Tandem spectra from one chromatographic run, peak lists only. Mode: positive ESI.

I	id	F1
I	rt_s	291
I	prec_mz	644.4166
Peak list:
• 150.130,119
• 317.187,159
• 329.210,119
• 360.136,207
• 441.203,169
• 472.274,429
• 473.280,175
• 497.274,286
• 515.374,121
• 532.282,302
• 533.293,167
• 575.344,203
• 584.386,759
• 585.391,276
• 586.405,143
• 641.418,189
• 642.445,129
• 644.412,999
$$$$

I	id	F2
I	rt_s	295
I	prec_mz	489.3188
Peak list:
• 265.068,47
• 272.212,26
• 377.193,305
• 378.202,65
• 379.204,21
• 431.324,39
• 460.369,26
• 485.369,37
• 486.384,79
• 487.368,92
• 489.317,999
$$$$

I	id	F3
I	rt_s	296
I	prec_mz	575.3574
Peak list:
• 277.161,101
• 291.083,74
• 349.172,148
• 351.104,166
• 390.188,88
• 403.207,218
• 404.213,127
• 461.300,249
• 463.227,286
• 464.254,175
• 465.258,77
• 515.333,169
• 516.343,62
• 553.334,61
• 564.683,62
• 572.391,177
• 573.424,611
• 575.355,999
$$$$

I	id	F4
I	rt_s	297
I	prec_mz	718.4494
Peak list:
• 242.151,145
• 260.157,129
• 270.150,173
• 288.156,125
• 306.178,123
• 316.156,135
• 334.170,251
• 486.279,181
• 546.305,250
• 598.398,239
• 599.397,147
• 602.360,154
• 603.356,141
• 656.414,170
• 658.426,807
• 659.433,207
• 716.442,125
• 718.446,999
$$$$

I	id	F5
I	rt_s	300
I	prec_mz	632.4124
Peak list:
• 150.129,111
• 266.138,88
• 290.134,56
• 293.175,97
• 308.146,101
• 460.264,143
• 461.261,53
• 516.321,53
• 520.281,79
• 569.385,52
• 570.382,82
• 571.380,63
• 572.389,365
• 573.388,94
• 575.345,60
• 629.412,106
• 630.398,192
• 632.410,999
$$$$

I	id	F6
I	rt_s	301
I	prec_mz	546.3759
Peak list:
• 165.060,23
• 183.069,69
• 225.075,39
• 281.134,44
• 376.183,45
• 377.188,71
• 378.198,22
• 432.231,48
• 433.251,31
• 434.250,153
• 435.249,47
• 437.214,101
• 488.291,25
• 489.318,170
• 490.316,64
• 543.419,252
• 544.370,182
• 546.375,999
$$$$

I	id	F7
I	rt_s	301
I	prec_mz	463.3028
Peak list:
• 141.054,7
• 351.179,159
• 352.184,25
• 353.190,17
• 407.241,22
• 408.244,9
• 460.325,14
• 461.340,7
• 463.302,999
$$$$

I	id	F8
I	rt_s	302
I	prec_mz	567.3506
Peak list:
• 157.103,180
• 219.178,112
• 231.182,101
• 251.142,93
• 277.182,322
• 279.196,101
• 292.185,89
• 307.211,230
• 327.162,168
• 363.268,599
• 364.270,148
• 391.208,123
• 482.370,149
• 504.351,159
• 513.391,171
• 564.356,506
• 565.404,352
• 567.350,999
$$$$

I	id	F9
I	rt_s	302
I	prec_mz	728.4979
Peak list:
• 300.157,19
• 306.170,14
• 318.166,18
• 328.163,25
• 346.162,49
• 364.178,25
• 402.232,21
• 539.412,14
• 558.309,17
• 614.360,15
• 649.481,17
• 670.429,159
• 671.448,67
• 672.450,27
• 725.580,105
• 726.158,25
• 726.595,51
• 728.498,999
$$$$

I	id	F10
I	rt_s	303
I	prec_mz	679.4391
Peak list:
• 150.127,69
• 233.083,92
• 279.087,123
• 293.137,54
• 393.161,64
• 465.241,59
• 505.277,666
• 506.281,210
• 548.386,100
• 561.340,94
• 565.302,179
• 566.312,96
• 617.400,377
• 618.399,154
• 619.409,136
• 676.430,125
• 677.427,999
• 679.444,235
$$$$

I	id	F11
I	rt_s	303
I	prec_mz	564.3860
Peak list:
• 150.128,529
• 153.086,123
• 163.152,112
• 179.076,229
• 193.023,143
• 197.084,277
• 199.096,157
• 249.112,120
• 391.211,322
• 392.215,168
• 393.225,151
• 451.234,361
• 454.230,118
• 503.331,848
• 504.344,380
• 505.343,173
• 561.383,999
• 562.391,571
$$$$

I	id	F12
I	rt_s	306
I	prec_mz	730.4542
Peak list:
• 260.165,233
• 288.160,204
• 300.158,283
• 306.172,435
• 318.169,160
• 346.164,320
• 498.282,215
• 500.291,172
• 558.305,251
• 610.407,209
• 612.422,230
• 614.367,156
• 670.424,669
• 671.437,350
• 672.439,480
• 673.436,190
• 728.494,750
• 730.450,999
$$$$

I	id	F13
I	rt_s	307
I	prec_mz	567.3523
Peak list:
• 150.130,117
• 151.073,98
• 161.059,80
• 179.070,87
• 180.074,125
• 181.056,158
• 197.083,155
• 391.207,131
• 392.210,116
• 451.230,142
• 452.231,144
• 453.239,104
• 504.331,199
• 505.347,183
• 563.352,318
• 564.357,999
• 565.364,590
• 567.353,313
$$$$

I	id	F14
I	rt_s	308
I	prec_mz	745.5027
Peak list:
• 212.116,128
• 277.154,213
• 278.150,150
• 295.165,354
• 379.220,342
• 401.233,150
• 491.343,246
• 529.348,137
• 551.369,170
• 552.369,122
• 573.347,221
• 625.440,209
• 663.495,458
• 664.497,279
• 685.471,999
• 686.477,409
• 687.475,132
• 745.505,878
$$$$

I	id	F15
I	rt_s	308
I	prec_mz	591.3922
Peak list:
• 235.125,6
• 305.171,6
• 333.167,8
• 349.129,11
• 367.136,45
• 391.295,6
• 405.192,7
• 461.247,61
• 462.254,20
• 479.260,238
• 480.264,83
• 481.269,20
• 517.311,15
• 518.315,12
• 535.317,10
• 588.417,7
• 589.402,17
• 591.385,999
$$$$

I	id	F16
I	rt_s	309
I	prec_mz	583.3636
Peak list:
• 124.084,7
• 135.075,8
• 150.129,7
• 277.175,14
• 329.180,9
• 343.154,17
• 346.161,8
• 378.273,6
• 379.277,7
• 401.192,35
• 415.171,38
• 416.173,12
• 417.189,11
• 470.292,10
• 580.384,6
• 580.581,9
• 581.355,17
• 583.361,999
$$$$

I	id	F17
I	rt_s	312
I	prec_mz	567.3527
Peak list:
• 150.162,513
• 179.110,282
• 180.119,122
• 197.128,311
• 198.127,221
• 260.224,204
• 279.149,348
• 392.302,260
• 451.329,211
• 452.335,102
• 484.465,105
• 503.448,323
• 504.447,443
• 505.459,460
• 550.699,131
• 563.476,430
• 564.485,975
• 565.486,999
$$$$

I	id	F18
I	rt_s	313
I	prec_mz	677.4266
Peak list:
• 150.162,393
• 249.174,234
• 261.137,223
• 279.149,301
• 361.317,315
• 394.237,268
• 477.428,264
• 505.382,874
• 506.391,491
• 547.413,207
• 561.462,281
• 565.421,356
• 576.503,220
• 617.542,999
• 618.538,654
• 619.549,213
• 674.613,477
• 675.606,840
$$$$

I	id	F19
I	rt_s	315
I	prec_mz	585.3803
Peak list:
• 150.160,67
• 259.255,57
• 291.269,82
• 296.256,42
• 344.320,58
• 401.289,185
• 407.360,39
• 414.359,36
• 497.387,45
• 582.527,232
• 583.031,261
• 583.491,999
$$$$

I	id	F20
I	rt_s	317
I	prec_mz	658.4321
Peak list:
• 228.192,190
• 246.207,407
• 256.193,164
• 274.208,371
• 292.223,754
• 293.229,119
• 310.236,196
• 314.204,145
• 374.241,221
• 426.356,322
• 486.390,671
• 487.398,155
• 538.506,293
• 539.511,129
• 546.425,449
• 547.433,125
• 598.542,999
• 599.546,407
$$$$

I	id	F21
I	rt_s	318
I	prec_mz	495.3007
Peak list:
• 149.085,192
• 167.111,422
• 235.171,192
• 272.256,220
• 285.201,150
• 289.203,127
• 313.257,206
• 319.268,197
• 379.298,291
• 380.290,178
• 431.411,244
• 433.414,117
• 451.437,178
• 457.414,155
• 491.450,361
• 492.446,999
• 493.453,680
$$$$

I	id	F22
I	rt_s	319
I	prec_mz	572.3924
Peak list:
• 175.149,72
• 202.170,269
• 220.184,118
• 247.163,122
• 248.185,587
• 249.188,136
• 266.200,542
• 267.204,115
• 288.189,225
• 317.243,163
• 331.309,80
• 348.221,175
• 400.338,740
• 401.341,208
• 460.369,999
• 461.385,302
• 512.486,960
• 513.486,330
$$$$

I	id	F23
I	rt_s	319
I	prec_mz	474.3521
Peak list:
• 291.180,709
• 307.172,296
• 347.252,394
• 360.294,284
• 362.313,666
• 365.282,832
• 403.330,413
• 417.374,228
• 418.365,321
• 471.441,376
• 472.445,999
$$$$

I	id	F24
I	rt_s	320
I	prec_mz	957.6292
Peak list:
• 302.115,638
• 351.288,180
• 374.313,230
• 413.356,234
• 414.263,453
• 416.272,167
• 486.465,888
• 487.472,213
• 488.458,190
• 491.455,524
• 492.453,322
• 495.420,249
• 526.417,169
• 629.535,153
• 928.834,153
• 953.876,249
• 954.868,270
• 955.809,999
$$$$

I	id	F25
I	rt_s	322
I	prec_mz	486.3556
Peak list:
• 195.141,15
• 244.089,9
• 262.103,26
• 263.109,12
• 321.242,6
• 374.231,239
• 375.228,96
• 376.236,10
• 379.209,10
• 445.328,140
• 446.331,26
• 483.361,25
• 484.366,28
• 486.355,999
$$$$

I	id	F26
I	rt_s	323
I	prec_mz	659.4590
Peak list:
• 223.146,111
• 269.152,194
• 333.146,63
• 334.129,58
• 353.210,148
• 381.272,122
• 417.269,100
• 443.324,138
• 465.332,190
• 487.310,109
• 488.313,70
• 547.332,125
• 577.453,175
• 578.458,85
• 599.436,575
• 600.439,229
• 601.444,59
• 659.460,999
$$$$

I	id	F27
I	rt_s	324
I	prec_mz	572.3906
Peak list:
• 150.129,119
• 151.141,41
• 202.121,77
• 248.133,137
• 266.140,118
• 267.140,52
• 288.120,76
• 315.155,57
• 348.138,67
• 400.248,156
• 401.249,42
• 460.268,188
• 461.262,72
• 512.375,169
• 513.382,87
• 569.400,61
• 570.416,77
• 572.393,999
$$$$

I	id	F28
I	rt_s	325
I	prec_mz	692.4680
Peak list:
• 150.127,48
• 251.096,25
• 294.206,28
• 368.208,61
• 386.219,32
• 450.286,22
• 486.348,27
• 498.341,51
• 520.321,39
• 580.345,27
• 610.469,52
• 611.463,22
• 631.420,33
• 632.447,103
• 633.451,42
• 689.516,999
• 690.518,597
• 692.473,147
$$$$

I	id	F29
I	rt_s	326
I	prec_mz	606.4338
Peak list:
• 150.131,53
• 217.120,41
• 258.150,115
• 276.160,317
• 277.163,43
• 280.155,47
• 304.159,206
• 305.157,45
• 322.165,999
• 323.168,170
• 388.289,75
• 434.290,244
• 435.294,70
• 546.414,110
• 547.414,38
• 602.464,41
• 603.447,66
• 606.431,188
$$$$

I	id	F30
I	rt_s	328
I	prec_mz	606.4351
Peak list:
• 150.156,26
• 217.166,64
• 235.176,40
• 258.197,53
• 262.190,37
• 276.212,333
• 277.216,67
• 280.204,47
• 304.212,240
• 305.213,77
• 322.225,999
• 323.230,230
• 324.231,30
• 388.353,94
• 434.368,286
• 435.370,77
• 546.516,60
• 547.517,29
$$$$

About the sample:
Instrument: micrOTOF-Q II
Run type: blank
Study: Tomato Plant 3D Swabs with controls
Keywords: plants, microbiome, soil
MassIVE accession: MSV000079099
